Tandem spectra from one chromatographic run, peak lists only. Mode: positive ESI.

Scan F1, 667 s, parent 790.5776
ions = [(179.1823, 4), (190.0264, 4), (215.1287, 5), (215.1754, 4), (247.2404, 5), (252.1341, 4), (263.1093, 3), (281.1000, 6), (299.0671, 5), (305.1593, 3), (313.2788, 4), (325.2720, 5), (336.0835, 3), (341.2852, 5), (342.1811, 4), (363.2572, 4), (369.2173, 4), (381.3161, 8), (397.3810, 3), (401.3405, 5), (420.2808, 4), (428.2428, 4), (445.1190, 4), (445.2598, 5), (491.3755, 5), (503.3091, 3), (526.3221, 4), (622.3804, 4), (631.4734, 4), (649.4188, 4), (654.9639, 3), (678.4575, 9), (786.5919, 7), (787.5922, 8), (788.5382, 4), (790.5810, 100)]

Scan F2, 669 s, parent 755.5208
ions = [(173.1380, 13), (184.0735, 43), (186.0788, 18), (206.2015, 12), (235.1561, 14), (240.0920, 14), (257.2307, 17), (259.2400, 10), (299.0631, 100), (311.2627, 11), (326.9625, 11), (335.1311, 17), (341.0188, 16), (341.1265, 11), (349.2362, 11), (356.0716, 17), (357.0607, 11), (359.0287, 95), (360.2459, 10), (377.3172, 12), (378.3365, 10), (393.3152, 9), (415.0417, 26), (417.0443, 15), (429.0898, 25), (467.3785, 10), (481.3954, 10), (496.3732, 9), (497.2969, 13), (540.2508, 10), (615.5465, 10), (627.5230, 9), (692.5607, 14), (734.5341, 18), (735.5393, 10), (755.5110, 77)]

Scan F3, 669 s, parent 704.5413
ions = [(184.0705, 14), (190.1260, 36), (199.1462, 18), (235.0940, 16), (267.0306, 14), (276.1706, 27), (280.2051, 17), (281.0458, 16), (286.0072, 27), (286.1425, 48), (289.1447, 16), (297.1958, 14), (304.1552, 100), (305.1552, 19), (308.1923, 17), (320.1519, 15), (322.1681, 40), (325.1961, 24), (350.1584, 47), (350.2029, 24), (351.1773, 21), (355.0773, 22), (388.3004, 18), (433.2556, 15), (434.2906, 65), (435.2952, 28), (462.3022, 30), (462.3357, 14), (475.2962, 16), (489.3293, 14), (533.3844, 21), (596.4371, 21), (645.5113, 20), (646.5146, 18), (674.4590, 15), (702.5524, 16)]

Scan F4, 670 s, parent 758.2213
ions = [(184.0724, 34), (221.0828, 8), (225.0415, 24), (226.0399, 10), (227.0242, 6), (239.0936, 19), (240.0973, 8), (281.0499, 26), (283.0398, 6), (285.0093, 6), (286.0038, 4), (299.0619, 100), (300.0619, 26), (301.0583, 10), (341.0190, 20), (342.0228, 6), (344.9775, 13), (345.9768, 5), (355.0687, 26), (356.0751, 12), (357.0678, 11), (359.0290, 60), (360.0312, 13), (361.0281, 9), (373.0818, 6), (400.9825, 5), (415.0346, 57), (416.0331, 20), (417.0361, 8), (429.0903, 19), (430.1018, 9), (476.0013, 8), (503.1071, 6), (505.1183, 5), (755.5276, 10), (756.5221, 10)]

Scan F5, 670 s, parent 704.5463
ions = [(188.1066, 20), (190.1232, 11), (216.1839, 12), (227.0990, 11), (229.1166, 9), (247.1893, 9), (263.1290, 12), (276.1635, 9), (279.2008, 27), (280.2062, 12), (286.1418, 46), (288.1510, 9), (304.1520, 73), (307.1701, 11), (315.1516, 9), (322.1647, 100), (323.1749, 16), (325.2025, 14), (350.1583, 62), (362.8458, 9), (416.2781, 13), (434.2896, 90), (435.2961, 26), (436.3069, 10), (462.2873, 57), (480.2954, 15), (546.4144, 38), (547.3976, 9), (580.2270, 9), (580.3464, 9), (591.3790, 19), (592.3865, 9), (593.4271, 27), (614.5049, 9), (642.5119, 9), (704.5446, 50)]

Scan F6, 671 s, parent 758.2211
ions = [(184.0728, 11), (207.0297, 7), (221.0833, 5), (223.0678, 6), (225.0432, 20), (239.0931, 29), (240.0984, 8), (281.0494, 37), (282.0493, 6), (285.0087, 11), (299.0619, 100), (300.0598, 16), (301.0588, 11), (326.9686, 4), (341.0157, 24), (342.0230, 6), (355.0698, 38), (356.0698, 9), (357.0660, 7), (359.0264, 51), (360.0271, 16), (361.0276, 14), (415.0387, 45), (416.0377, 19), (417.0350, 14), (429.0896, 23), (430.0891, 13), (431.0906, 6), (474.9999, 5), (503.1102, 8), (504.1072, 4), (755.5137, 6)]

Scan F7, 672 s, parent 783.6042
ions = [(184.0735, 100), (186.0780, 16), (211.1483, 11), (216.1848, 10), (225.0903, 33), (233.0911, 11), (246.1468, 13), (273.1257, 10), (279.0890, 10), (290.1588, 11), (299.0748, 10), (307.1604, 12), (320.2532, 13), (323.2952, 11), (339.2965, 13), (353.1690, 11), (361.1611, 10), (363.0938, 10), (374.2244, 10), (375.2266, 12), (382.3250, 11), (389.2487, 10), (393.2592, 15), (429.3419, 11), (532.4599, 10), (551.5034, 11), (575.5094, 15), (576.5040, 11), (595.4808, 10), (597.4845, 24), (607.4017, 10), (615.4964, 10), (781.4547, 20), (781.5973, 16), (781.7524, 11), (783.6040, 11)]

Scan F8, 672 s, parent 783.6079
ions = [(184.0738, 100), (190.1640, 16), (195.0075, 15), (225.0932, 16), (226.1001, 18), (227.1061, 12), (231.1040, 12), (259.2821, 12), (265.1193, 13), (279.0976, 14), (281.1044, 11), (290.1448, 18), (292.1619, 16), (297.2448, 13), (307.0150, 13), (307.1794, 16), (309.1936, 14), (321.1871, 12), (327.2810, 11), (359.1082, 13), (359.2245, 15), (406.3224, 13), (429.2952, 12), (465.2293, 14), (467.3343, 14), (525.2991, 15), (549.4783, 14), (575.5139, 16), (597.4808, 12), (599.4930, 17), (665.4606, 13), (684.6104, 12), (722.4972, 20), (726.5330, 14), (768.4824, 16), (781.5785, 26)]

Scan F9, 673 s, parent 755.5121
ions = [(184.0739, 7), (207.0328, 8), (221.0855, 15), (222.0909, 4), (225.0422, 43), (226.0408, 8), (227.0240, 7), (239.0954, 38), (240.0959, 8), (267.0034, 5), (268.9778, 7), (281.0513, 37), (282.0547, 6), (283.0341, 4), (285.0064, 6), (299.0632, 98), (300.0634, 19), (301.0639, 6), (326.9668, 5), (341.0191, 38), (344.9752, 13), (355.0712, 52), (356.0710, 9), (359.0289, 100), (360.0273, 22), (361.0290, 5), (369.1154, 6), (415.0370, 87), (416.0364, 14), (429.0875, 32), (430.0941, 5), (433.0490, 4), (475.0026, 8), (503.1056, 26), (755.5226, 17)]

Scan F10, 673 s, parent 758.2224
ions = [(184.0751, 7), (207.0362, 5), (221.0830, 13), (223.0655, 5), (225.0442, 23), (226.0473, 5), (227.0220, 5), (239.0959, 30), (240.0955, 8), (241.0933, 6), (281.0503, 27), (282.0525, 8), (283.0478, 5), (285.0084, 7), (299.0614, 100), (300.0620, 26), (301.0618, 9), (341.0182, 18), (342.0216, 7), (344.9771, 9), (355.0715, 30), (356.0705, 13), (357.0706, 6), (359.0290, 65), (360.0320, 19), (361.0249, 8), (373.0827, 6), (415.0373, 46), (416.0370, 16), (417.0358, 12), (429.0878, 25), (430.0916, 10), (431.0839, 5), (503.1070, 8), (504.1107, 8), (755.5163, 5)]

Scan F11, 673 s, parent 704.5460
ions = [(190.1257, 14), (217.1276, 6), (235.1334, 6), (244.1335, 9), (245.1173, 22), (258.1527, 8), (262.1418, 8), (263.1273, 22), (276.1579, 22), (277.1613, 7), (286.1440, 100), (287.1461, 16), (299.0632, 7), (304.1540, 76), (305.1555, 11), (306.1581, 9), (322.1644, 74), (323.1700, 14), (332.1526, 12), (350.1613, 51), (351.1627, 16), (355.0671, 7), (359.0219, 9), (416.2863, 11), (434.2913, 34), (435.2978, 11), (436.2900, 7), (462.2845, 55), (463.2862, 16), (464.2874, 10), (561.4813, 8), (574.4128, 10), (591.3928, 9), (592.4224, 9), (645.5283, 7), (702.6248, 6)]

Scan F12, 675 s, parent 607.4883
ions = [(199.1544, 5), (201.0344, 8), (208.0356, 7), (219.2106, 8), (221.0808, 13), (225.0486, 7), (239.0935, 33), (261.1612, 6), (266.9802, 6), (267.0021, 13), (279.1681, 7), (281.0538, 16), (285.0124, 22), (299.0622, 69), (303.0215, 5), (343.2152, 7), (344.9801, 12), (351.2488, 23), (355.0737, 100), (356.0751, 32), (359.0287, 11), (360.0374, 8), (400.9739, 9), (415.0389, 9), (416.0529, 5), (418.9873, 16), (419.9887, 11), (517.4039, 5), (542.4454, 7), (576.3960, 5), (586.5696, 5), (604.4575, 6), (604.4911, 13), (605.4674, 8), (605.5347, 8), (607.4920, 34)]

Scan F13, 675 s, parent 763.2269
ions = [(184.0819, 19), (225.0438, 22), (239.0926, 28), (240.0954, 23), (241.0945, 32), (281.0562, 31), (282.0585, 24), (283.0528, 38), (284.0436, 17), (285.0147, 34), (299.0633, 100), (300.0627, 42), (301.0598, 83), (302.0629, 30), (341.0194, 37), (343.0275, 16), (346.9816, 33), (355.0682, 31), (355.1028, 16), (356.0725, 60), (357.0693, 25), (359.0331, 69), (360.0312, 55), (361.0265, 74), (362.0192, 15), (400.9809, 21), (415.0412, 50), (416.0301, 17), (417.0415, 68), (418.0362, 17), (429.0845, 22), (434.1101, 19), (507.0972, 17), (550.0298, 16), (747.5381, 20), (760.5894, 20)]

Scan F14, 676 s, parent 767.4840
ions = [(194.9998, 6), (198.9758, 68), (203.1487, 9), (208.1848, 12), (216.9850, 15), (239.0736, 11), (284.1446, 8), (288.0047, 10), (299.0647, 7), (300.0688, 9), (301.2593, 7), (311.1998, 7), (341.2849, 7), (409.3769, 8), (413.3737, 6), (419.0418, 13), (437.2452, 11), (441.1980, 10), (456.3871, 7), (501.2604, 9), (503.2790, 11), (507.3333, 11), (509.0956, 8), (525.2582, 16), (577.5093, 12), (607.3976, 9), (619.5013, 10), (632.4277, 10), (653.4608, 6), (653.5070, 7), (657.6221, 8), (691.4382, 6), (709.5046, 7), (765.4607, 17), (765.5894, 10), (767.4816, 100)]

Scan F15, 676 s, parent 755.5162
ions = [(184.0723, 38), (221.0823, 7), (225.0451, 21), (238.1490, 8), (239.0995, 37), (267.0059, 14), (281.0498, 84), (282.0533, 16), (285.0105, 19), (296.1060, 7), (299.0645, 100), (300.0651, 24), (321.2579, 7), (341.0181, 35), (341.0593, 13), (344.9765, 17), (355.0722, 53), (356.0740, 10), (359.0281, 54), (360.0290, 20), (411.3499, 8), (415.0380, 75), (416.0353, 12), (418.9857, 7), (429.0922, 30), (430.1009, 23), (475.0023, 12), (488.0905, 10), (503.1101, 13), (515.3628, 7), (564.5037, 10), (577.1351, 7), (692.5183, 7), (735.4774, 7), (739.5098, 7), (755.5087, 44)]

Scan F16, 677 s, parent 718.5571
ions = [(193.0878, 17), (195.0210, 12), (207.1105, 19), (239.1880, 11), (250.1861, 11), (282.0522, 21), (285.0229, 11), (289.1820, 22), (318.1492, 13), (323.1597, 19), (327.3068, 11), (357.1837, 11), (367.1500, 17), (375.3045, 50), (377.3251, 17), (382.2046, 19), (441.2333, 17), (450.2905, 13), (463.3537, 20), (477.3727, 18), (494.3341, 11), (518.4998, 14), (521.7680, 12), (523.4733, 13), (549.3972, 15), (549.4755, 12), (550.4827, 15), (577.4075, 14), (599.5047, 36), (603.5357, 11), (623.5162, 13), (703.5168, 13), (715.5722, 34), (716.5536, 21), (716.6104, 15), (718.5645, 100)]

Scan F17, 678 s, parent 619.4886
ions = [(181.0820, 10), (189.0902, 10), (221.0794, 8), (247.1518, 7), (271.1701, 12), (279.1642, 9), (280.2664, 14), (312.2973, 7), (338.2480, 10), (355.3662, 7), (357.0701, 9), (377.2365, 12), (401.0988, 10), (476.4442, 8), (501.4681, 8), (505.3621, 5), (507.3526, 6), (507.3964, 10), (515.5281, 9), (517.3698, 6), (539.9932, 8), (560.4852, 7), (560.5713, 7), (561.4792, 7), (581.2347, 4), (584.9536, 4), (614.1890, 7), (617.5003, 21), (619.4933, 100)]

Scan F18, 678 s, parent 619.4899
ions = [(239.1895, 18), (251.1207, 7), (343.1844, 8), (377.2307, 10), (379.0275, 21), (398.2182, 6), (401.0113, 8), (473.3674, 15), (474.2307, 6), (484.3865, 8), (505.3416, 12), (505.3706, 10), (507.3627, 68), (510.4555, 8), (547.3907, 9), (557.4549, 9), (571.4989, 7), (574.5372, 14), (582.4407, 10), (583.4352, 7), (593.4549, 7), (593.5673, 9), (614.6953, 10), (617.3893, 14), (617.4545, 22), (617.5101, 8), (619.4861, 100)]

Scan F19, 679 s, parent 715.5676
ions = [(191.1199, 12), (195.0051, 12), (233.1970, 13), (237.1564, 10), (248.1760, 9), (257.1381, 18), (271.1407, 19), (286.2191, 18), (291.1353, 11), (293.2303, 12), (341.1290, 14), (363.2060, 11), (375.2191, 23), (415.0153, 10), (430.0851, 12), (458.0903, 10), (459.3206, 24), (459.3477, 23), (461.2047, 11), (461.3244, 21), (467.3696, 16), (476.3677, 19), (477.3395, 14), (480.2820, 16), (545.4560, 11), (561.4834, 9), (573.4961, 10), (594.5035, 10), (599.5204, 33), (601.5383, 9), (648.5995, 12), (687.4863, 21), (699.6196, 11), (713.4815, 10), (713.5568, 15), (715.5623, 100)]

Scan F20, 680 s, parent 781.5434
ions = [(179.1046, 9), (184.0747, 34), (198.0898, 12), (213.1680, 12), (225.0903, 9), (248.0864, 10), (256.0815, 11), (269.2255, 12), (277.1421, 9), (298.1360, 13), (347.2312, 9), (418.2365, 13), (432.0883, 11), (467.3610, 11), (495.2822, 13), (496.2664, 14), (523.0209, 11), (525.2964, 38), (526.3068, 25), (529.4094, 10), (539.4509, 11), (551.3217, 22), (552.3531, 13), (554.0079, 10), (576.4981, 10), (591.3675, 10), (597.4781, 11), (598.4894, 27), (607.3958, 38), (608.3890, 13), (609.3879, 12), (659.5255, 11), (722.4744, 12), (777.5797, 11), (778.6385, 11), (781.5412, 100)]

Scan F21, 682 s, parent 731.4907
ions = [(176.1879, 13), (206.1998, 16), (299.2630, 8), (376.3080, 7), (453.2057, 15), (467.2294, 8), (495.2733, 22), (507.2675, 7), (551.3272, 27), (552.3206, 7), (607.3945, 29), (608.3920, 17), (613.3970, 8), (647.4264, 28), (648.4182, 17), (663.4394, 9), (664.3112, 7), (685.4414, 14), (686.4398, 100), (686.5076, 7), (687.4460, 56), (688.4512, 18), (691.3896, 10), (691.9255, 37), (692.4040, 9), (692.9111, 6), (698.5568, 12), (700.4005, 9), (705.4485, 8), (706.4716, 7), (720.0380, 6), (720.3590, 22), (720.4308, 11), (721.3826, 16), (722.3750, 7), (728.4840, 19)]

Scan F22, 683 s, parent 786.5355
ions = [(173.1314, 6), (184.0698, 19), (185.0825, 11), (213.1672, 8), (317.1960, 5), (319.1886, 8), (352.3115, 10), (377.3218, 6), (378.3167, 6), (383.1600, 5), (427.3212, 5), (440.2096, 7), (447.0797, 6), (477.4445, 5), (489.3800, 6), (495.2662, 65), (496.2654, 19), (551.1519, 5), (551.3275, 100), (552.3309, 42), (552.4287, 7), (553.3389, 24), (587.4196, 4), (607.3928, 72), (608.3896, 80), (609.4008, 17), (610.2470, 6), (663.4644, 26), (664.4564, 22), (665.4734, 9), (721.3876, 10), (722.3796, 7), (723.4703, 4), (725.3563, 6), (782.5266, 8), (783.2174, 5)]

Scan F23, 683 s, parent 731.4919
ions = [(309.0676, 8), (341.3208, 9), (397.3799, 8), (495.2702, 38), (550.9708, 9), (551.3295, 12), (552.3352, 14), (590.2222, 10), (594.3871, 8), (607.3896, 32), (608.3906, 15), (609.4175, 8), (647.4251, 17), (648.4209, 18), (662.4500, 8), (662.6050, 10), (663.3198, 8), (664.4369, 8), (664.4800, 9), (686.4370, 49), (686.5950, 13), (686.6604, 9), (687.4448, 100), (688.4289, 7), (688.4500, 8), (691.4264, 8), (692.4165, 11), (692.8972, 11), (699.3093, 8), (700.4178, 7), (703.4644, 7), (720.1442, 8), (720.3998, 13), (722.3712, 18), (728.4952, 11), (729.5455, 21)]

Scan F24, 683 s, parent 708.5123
ions = [(193.1605, 12), (243.1405, 15), (291.2331, 15), (309.9821, 4), (393.3599, 10), (495.2734, 23), (496.2672, 36), (504.4060, 5), (504.9968, 8), (537.4849, 7), (551.3239, 100), (552.3367, 35), (553.3478, 8), (607.3920, 94), (608.3921, 48), (611.5021, 11), (641.5690, 9), (647.4232, 23), (648.4379, 10), (648.9845, 9), (649.4139, 11), (663.3826, 11), (663.4471, 32), (664.4688, 13), (676.5061, 8), (678.6084, 10), (682.4548, 16), (687.4265, 15), (688.4452, 7), (689.4902, 12), (691.9073, 10), (706.3565, 14), (706.7202, 9)]

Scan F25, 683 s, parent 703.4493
ions = [(225.0390, 5), (240.0977, 7), (267.1739, 8), (267.2195, 8), (276.1636, 10), (304.1607, 4), (322.1679, 5), (356.0709, 7), (357.0678, 8), (359.0146, 6), (360.0388, 6), (460.2117, 5), (551.3322, 6), (563.4021, 6), (564.5183, 8), (580.3575, 5), (589.4718, 6), (607.3970, 6), (615.4511, 7), (635.2724, 5), (664.4760, 4), (685.4384, 100), (685.6140, 5), (686.4374, 63), (688.4438, 5), (699.4499, 4), (701.4203, 10), (703.4479, 7)]

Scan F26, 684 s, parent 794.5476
ions = [(220.0329, 6), (314.0834, 5), (360.0572, 6), (373.2437, 6), (382.2575, 5), (393.2400, 5), (419.2379, 7), (429.3035, 5), (435.3245, 6), (495.2722, 26), (496.2625, 7), (497.2560, 5), (549.4835, 5), (551.3306, 90), (552.3445, 18), (607.3907, 100), (608.3929, 33), (609.3915, 12), (620.5364, 7), (662.5610, 7), (663.4492, 51), (663.7974, 6), (664.4583, 22), (685.4355, 6), (701.4860, 6), (731.4329, 7), (731.6089, 5), (755.3536, 10), (757.3532, 4), (773.3790, 10), (773.4578, 5), (774.5769, 4), (775.3486, 5), (775.4376, 4), (791.5765, 8), (792.5867, 8)]

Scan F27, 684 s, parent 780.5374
ions = [(184.0694, 9), (187.0775, 11), (251.1010, 6), (277.1223, 8), (286.0073, 6), (287.0022, 5), (294.9886, 5), (358.2516, 5), (361.0255, 8), (365.2377, 6), (403.2366, 6), (419.2924, 4), (421.2499, 5), (495.2582, 29), (496.2579, 15), (497.2919, 17), (551.3280, 48), (552.3317, 16), (555.0103, 8), (555.1151, 4), (558.9769, 4), (597.4793, 18), (598.4644, 5), (607.3951, 100), (608.3943, 48), (609.3918, 18), (613.4747, 7), (663.4486, 52), (664.3174, 6), (664.4597, 23), (664.5638, 8), (665.4590, 9), (685.4141, 6), (722.5250, 6), (759.3261, 6), (778.6158, 6)]

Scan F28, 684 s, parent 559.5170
ions = [(183.1140, 8), (411.0825, 4), (543.3924, 4), (556.5761, 3), (559.5204, 100)]

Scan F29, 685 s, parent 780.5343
ions = [(184.0775, 38), (225.0936, 15), (227.1121, 11), (255.2152, 16), (282.2015, 11), (283.2353, 12), (286.2517, 10), (301.1769, 11), (304.9761, 12), (313.2859, 10), (331.2662, 16), (355.0787, 11), (381.2258, 11), (439.1844, 11), (445.1886, 14), (459.3978, 13), (461.0226, 10), (461.9507, 16), (495.2672, 29), (496.2768, 12), (509.9853, 15), (513.2795, 11), (536.9665, 34), (551.3274, 100), (552.3235, 11), (552.4944, 11), (553.9977, 11), (555.0054, 11), (597.4927, 18), (607.3850, 71), (608.4001, 36), (663.4531, 48), (664.3066, 10), (710.2502, 12), (777.6001, 13), (778.5444, 24)]

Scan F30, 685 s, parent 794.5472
ions = [(251.2476, 7), (288.9568, 9), (354.2490, 8), (381.2607, 8), (382.2716, 10), (395.3112, 10), (407.2505, 8), (418.9862, 11), (433.3067, 9), (434.3046, 14), (440.2142, 9), (495.2654, 41), (496.2660, 17), (503.2783, 7), (510.1905, 7), (513.3476, 11), (551.3225, 100), (552.3302, 47), (607.3964, 67), (608.3956, 41), (609.4030, 18), (630.5399, 9), (661.4680, 7), (663.4531, 67), (664.4574, 31), (665.4805, 12), (733.4626, 9), (754.3696, 7), (755.3253, 14), (755.5170, 7), (765.5721, 7), (773.3445, 7), (774.3422, 7), (790.6388, 8), (791.5644, 20), (792.5413, 8)]

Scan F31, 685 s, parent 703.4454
ions = [(223.0607, 11), (230.7557, 8), (245.0791, 9), (285.0029, 12), (300.0582, 17), (303.0356, 14), (305.1587, 12), (312.2842, 10), (313.1909, 7), (347.2773, 8), (350.1766, 10), (355.0707, 19), (361.0229, 15), (373.2310, 10), (391.3008, 12), (411.3159, 8), (415.0267, 8), (429.0779, 8), (430.0757, 8), (462.2906, 13), (523.4832, 7), (539.4638, 10), (551.3140, 8), (577.5333, 8), (592.4102, 13), (669.8304, 8), (683.6265, 8), (685.4334, 100), (685.5278, 9), (686.4278, 19), (687.4469, 9), (700.6250, 8), (700.6659, 9), (701.3812, 13), (701.4993, 9), (703.4409, 10)]

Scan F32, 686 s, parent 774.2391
ions = [(227.0450, 20), (281.0541, 17), (299.0643, 19), (341.0136, 19), (355.0727, 41), (356.0710, 27), (359.0201, 14), (373.0867, 30), (445.1142, 15), (461.9552, 24), (475.0064, 17), (495.2693, 24), (534.9732, 100), (535.0202, 19), (535.9698, 50), (536.9714, 37), (551.0146, 14), (551.3212, 26), (552.9848, 20), (567.0495, 17), (579.3920, 15), (580.0247, 18), (593.0835, 20), (603.4659, 16), (604.5503, 19), (607.3920, 39), (608.3982, 21), (614.9841, 14), (623.0281, 14), (638.6168, 14), (674.9445, 18), (704.5518, 15), (739.4475, 17), (749.5436, 16), (755.3491, 23), (771.6931, 15)]

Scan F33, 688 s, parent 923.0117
ions = [(223.0638, 8), (258.0989, 10), (261.1076, 10), (355.0893, 10), (356.0703, 12), (371.0910, 7), (429.0836, 10), (445.1190, 5), (521.1001, 5), (581.2963, 12), (583.2841, 10), (592.9950, 10), (599.4493, 10), (613.2321, 18), (614.2152, 6), (635.3855, 8), (645.2457, 7), (646.2428, 6), (647.2420, 8), (665.4512, 8), (668.9435, 8), (687.4452, 9), (757.3726, 13), (767.5147, 6), (793.7195, 5), (815.1344, 7), (874.5729, 10), (879.6525, 9), (893.8987, 7), (902.9807, 6), (918.9039, 9), (919.5878, 11), (920.5288, 8), (920.5907, 35), (921.5099, 14), (923.0200, 100)]

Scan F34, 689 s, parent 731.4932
ions = [(191.1835, 7), (194.9960, 5), (195.0150, 6), (201.1624, 10), (203.1109, 9), (258.1462, 8), (259.0934, 7), (268.2156, 5), (319.2211, 6), (335.2422, 6), (357.2075, 5), (363.2013, 5), (433.3112, 100), (434.3206, 15), (435.3329, 7), (450.2919, 5), (451.2672, 5), (478.3648, 5), (497.9207, 5), (500.4276, 6), (504.4026, 6), (544.3952, 5), (552.3626, 7), (594.3511, 6), (609.4008, 5), (672.3656, 5), (679.4501, 5), (687.1354, 10), (687.4503, 19), (712.5519, 6), (713.5588, 7), (716.6246, 5), (728.4828, 7), (728.9702, 7), (729.4687, 15), (729.5480, 34)]

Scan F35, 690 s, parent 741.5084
ions = [(195.0034, 26), (195.0510, 4), (216.1470, 3), (245.1175, 4), (253.2504, 3), (259.2410, 6), (287.1953, 2), (295.1500, 3), (316.1935, 3), (333.1936, 2), (335.2003, 3), (347.2987, 2), (350.3221, 4), (378.2553, 2), (409.3531, 2), (423.2663, 2), (456.2266, 3), (549.4851, 11), (550.4922, 7), (551.4998, 25), (552.5077, 8), (552.5475, 3), (553.5034, 4), (571.4677, 2), (573.4727, 5), (578.5153, 2), (599.4984, 2), (615.4250, 2), (621.4872, 2), (625.4102, 3), (633.4179, 3), (686.4364, 2), (691.3231, 2), (739.2836, 2), (739.4391, 3), (741.5100, 100)]

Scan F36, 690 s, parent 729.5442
ions = [(189.0960, 10), (194.1259, 12), (195.0012, 7), (263.1646, 6), (293.2269, 6), (320.2252, 6), (321.2337, 8), (337.1451, 9), (341.2666, 6), (365.3003, 8), (399.3932, 7), (418.3737, 5), (426.9000, 6), (429.4388, 7), (433.3046, 100), (434.3094, 25), (435.3213, 8), (451.3539, 6), (452.3403, 5), (481.3746, 9), (490.2754, 6), (496.2779, 10), (507.0117, 7), (541.3580, 5), (565.4199, 7), (615.4929, 5), (619.4673, 9), (639.0004, 10), (685.4299, 25), (685.6115, 9), (686.4236, 24), (687.4467, 10), (711.5182, 8), (726.6995, 7), (727.4794, 22), (729.5370, 62)]

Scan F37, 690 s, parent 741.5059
ions = [(173.1827, 3), (195.0040, 28), (202.1689, 2), (215.0536, 2), (257.1622, 2), (259.2403, 4), (299.2570, 2), (310.2995, 2), (317.1537, 2), (331.2635, 2), (373.3628, 2), (395.3672, 2), (411.3622, 2), (413.0129, 2), (416.2945, 2), (420.1263, 3), (424.3718, 2), (449.1920, 2), (450.3413, 2), (480.3528, 3), (549.4835, 11), (550.4930, 5), (551.5004, 18), (551.5762, 2), (552.3160, 1), (552.5079, 10), (553.5151, 5), (573.4863, 2), (574.4976, 3), (579.5275, 2), (607.3826, 2), (615.4996, 2), (624.4548, 2), (723.7036, 2), (739.4193, 2), (741.5060, 100)]

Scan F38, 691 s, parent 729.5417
ions = [(185.1532, 7), (189.1230, 5), (193.1100, 7), (233.8955, 6), (236.1308, 7), (248.1315, 4), (259.2387, 9), (289.2131, 9), (319.2240, 6), (353.2337, 9), (417.2539, 5), (419.2115, 5), (433.3105, 100), (434.3102, 49), (435.3163, 5), (451.3197, 6), (453.4035, 5), (455.4516, 6), (466.3557, 8), (472.9539, 4), (502.3752, 5), (537.2198, 6), (559.4798, 7), (564.4625, 7), (574.3925, 5), (663.3780, 7), (685.2579, 9), (685.4421, 30), (686.3063, 7), (686.4293, 25), (687.4468, 7), (697.5448, 5), (711.5508, 7), (726.6129, 7), (727.4830, 29), (729.5403, 99)]

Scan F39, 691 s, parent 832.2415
ions = [(207.0319, 9), (221.0824, 11), (222.0852, 7), (225.0409, 7), (239.0958, 31), (240.0966, 25), (266.9960, 10), (281.0509, 30), (282.0534, 12), (283.0475, 7), (283.0780, 9), (285.0170, 9), (299.0599, 36), (300.0591, 7), (326.9706, 13), (341.0178, 7), (344.9707, 12), (345.9785, 9), (355.0677, 100), (356.0738, 34), (357.0635, 23), (358.0692, 7), (359.0326, 40), (360.0255, 7), (373.0855, 17), (400.9823, 9), (415.0361, 33), (416.0334, 19), (417.0415, 10), (429.0868, 15), (430.0866, 11), (489.0459, 9), (505.1147, 6), (577.2020, 8), (829.6035, 6), (829.6697, 9)]

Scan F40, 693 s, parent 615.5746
ions = [(167.0901, 3), (227.1765, 5), (244.1348, 6), (282.1854, 6), (328.9634, 6), (373.0970, 3), (418.0379, 5), (419.9908, 7), (555.4559, 8), (556.4432, 7), (558.3642, 5), (559.5240, 8), (565.3781, 6), (613.2080, 8), (613.3471, 4), (613.4368, 9), (613.5662, 8), (615.5836, 100)]

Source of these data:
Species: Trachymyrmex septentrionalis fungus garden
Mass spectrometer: maXis
Sample: material: fungus garden; extract: dichloromethane/methanol; method: C18 reversed phase, ESI, maXis Q-TOF
Dataset: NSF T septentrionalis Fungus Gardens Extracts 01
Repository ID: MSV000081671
